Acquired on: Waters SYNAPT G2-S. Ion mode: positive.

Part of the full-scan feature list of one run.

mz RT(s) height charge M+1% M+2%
610.181 731 2.5e3 1 15 5
156.077 736 1.4e3 - - -
209.153 751 1.2e3 1 22 -
312.083 754 2.6e3 - - -
701.406 765 1.5e3 - - -
230.144 794 2.3e3 1 17 -
158.964 794 1.8e3 - - -
258.899 794 1.7e3 - - -
144.982 794 1.2e3 - - -
128.143 794 1.1e3 - - -
139.988 802 9.6e4 - - -
103.955 802 2.0e3 - - -
125.986 806 7.6e3 - - -
137.964 806 2.6e3 - - -
101.950 806 2.5e3 - - -
133.929 806 1.8e3 - - -
130.958 806 1.7e3 - - -
109.969 806 1.6e3 - - -
133.063 806 1.3e3 - - -
131.930 810 2.6e3 - - -
184.885 810 1.1e3 - - -
116.975 817 1.1e3 - - -
141.959 822 3.9e3 - - -
111.969 822 1.1e3 - - -
113.964 825 2.1e4 1 3 -
137.987 830 1.6e4 1 8 -
142.966 830 3.4e3 1 9 -
130.966 830 2.6e3 - - -
172.977 830 2.5e3 - - -
131.950 830 2.1e3 - - -
112.956 834 2.6e3 - - -
158.961 834 2.4e3 - - -
117.935 834 2.2e3 - - -
124.956 834 1.4e3 - - -
276.883 834 1.3e3 - - -
262.857 834 1.1e3 - - -
177.967 838 1.2e3 - - -
